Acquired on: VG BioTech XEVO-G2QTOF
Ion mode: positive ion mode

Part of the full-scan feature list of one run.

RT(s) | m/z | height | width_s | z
51 | 390.912 | 1.1e3 | 1 | -
51 | 181.962 | 2.7e3 | 1 | 1
51 | 306.951 | 1.2e3 | 1 | 1
51 | 212.851 | 5.1e3 | 3 | -
51 | 222.989 | 1.1e4 | 1 | 1
51 | 196.049 | 1.5e3 | 2 | -
51 | 213.075 | 7.8e3 | 1 | 1
51 | 214.850 | 1.3e3 | 3 | -
51 | 247.913 | 9.3e2 | 1 | -
51 | 112.896 | 7.2e2 | 1 | -
51 | 296.067 | 3.4e3 | 2 | -
52 | 175.119 | 3.3e4 | 1 | 1
52 | 222.029 | 1.3e3 | 2 | -
52 | 243.185 | 1.1e3 | 1 | -
52 | 158.093 | 8.2e2 | 2 | -
52 | 104.107 | 8.0e3 | 2 | 1
52 | 185.033 | 5.7e3 | 1 | 1
52 | 167.022 | 9.2e2 | 1 | -
52 | 147.076 | 6.9e3 | 2 | 1
52 | 130.050 | 1.1e4 | 2 | 1
52 | 174.896 | 1.9e3 | 3 | -
52 | 134.044 | 8.9e2 | 1 | -
52 | 184.074 | 1.6e3 | 2 | -
52 | 310.829 | 1.1e3 | 2 | -
52 | 258.111 | 2.5e3 | 2 | 1
53 | 381.082 | 7.1e2 | 2 | 1
53 | 139.914 | 7.4e2 | 3 | -
53 | 411.783 | 6.9e2 | 1 | -
53 | 148.061 | 2.0e3 | 3 | -
54 | 265.112 | 7.6e2 | 3 | -
56 | 455.115 | 7.3e2 | 2 | -
56 | 353.086 | 7.3e2 | 1 | -
56 | 271.976 | 1.7e3 | 1 | -
56 | 467.032 | 8.5e2 | 1 | 1
56 | 467.028 | 8.3e2 | 1 | -
57 | 234.020 | 1.8e4 | 2 | 1
57 | 429.076 | 2.8e3 | 1 | 1
57 | 624.134 | 7.8e2 | 1 | 1
57 | 198.060 | 2.6e3 | 3 | -
57 | 342.133 | 1.6e3 | 2 | -
57 | 393.115 | 1.1e3 | 1 | -
57 | 198.063 | 2.8e3 | 1 | -
57 | 392.123 | 2.1e3 | 2 | -
57 | 576.137 | 1.1e3 | 2 | 1
57 | 196.063 | 4.4e4 | 3 | -
57 | 393.117 | 1.7e3 | 1 | -
57 | 343.117 | 1.3e3 | 2 | 1
57 | 391.120 | 1.3e4 | 2 | -
57 | 343.120 | 1.3e3 | 2 | -
57 | 311.128 | 1.4e4 | 2 | 1
57 | 197.067 | 4.3e3 | 3 | -
58 | 117.074 | 1.2e3 | 3 | -
58 | 256.082 | 7.4e2 | 3 | -
58 | 553.151 | 1.8e3 | 2 | -
58 | 553.118 | 1.8e3 | 2 | -
58 | 407.114 | 1.2e3 | 2 | 1
58 | 116.070 | 1.5e4 | 3 | -
58 | 344.084 | 1.3e3 | 2 | 1
58 | 473.163 | 1.1e3 | 1 | -
58 | 177.040 | 1.8e3 | 3 | 1
58 | 127.039 | 7.8e2 | 3 | -
58 | 358.099 | 9.8e3 | 3 | 1
58 | 141.018 | 1.5e3 | 3 | -
58 | 398.051 | 8.8e2 | 3 | -
58 | 382.040 | 7.2e2 | 3 | -
58 | 244.093 | 6.7e2 | 1 | -
59 | 476.011 | 2.8e3 | 3 | 1
59 | 182.030 | 1.5e3 | 3 | -
59 | 327.122 | 1.3e3 | 3 | 1
59 | 302.135 | 8.5e2 | 2 | -
59 | 382.079 | 7.2e2 | 1 | -
59 | 396.054 | 4.4e3 | 4 | -
59 | 212.059 | 3.0e3 | 3 | -
59 | 327.125 | 1.1e3 | 1 | -
59 | 197.049 | 9.3e2 | 3 | -
59 | 261.037 | 8.1e2 | 3 | -
59 | 381.079 | 5.3e3 | 5 | -
59 | 196.047 | 6.8e3 | 2 | -
59 | 438.055 | 8.4e2 | 2 | -
59 | 332.135 | 8.4e2 | 3 | -
59 | 513.968 | 9.6e2 | 2 | -
59 | 397.059 | 7.2e2 | 2 | -
59 | 553.164 | 9.6e2 | 2 | -
60 | 198.043 | 7.9e2 | 1 | -
61 | 118.086 | 8.8e2 | 4 | -
62 | 179.048 | 6.9e2 | 5 | -
63 | 175.119 | 1.2e3 | 8 | -
64 | 308.092 | 6.1e3 | 15 | -
64 | 309.093 | 9.8e2 | 4 | -
64 | 263.017 | 7.4e2 | 8 | -
65 | 179.050 | 7.0e2 | 6 | -
65 | 346.047 | 6.9e2 | 1 | -
65 | 309.095 | 8.7e2 | 5 | -
66 | 175.024 | 6.8e2 | 2 | -
67 | 309.098 | 7.1e2 | 2 | -
68 | 131.034 | 7.0e2 | 3 | -
72 | 196.065 | 9.3e2 | 1 | -
73 | 175.024 | 8.7e2 | 8 | -
73 | 141.018 | 7.2e2 | 4 | -
74 | 177.039 | 1.1e3 | 3 | -
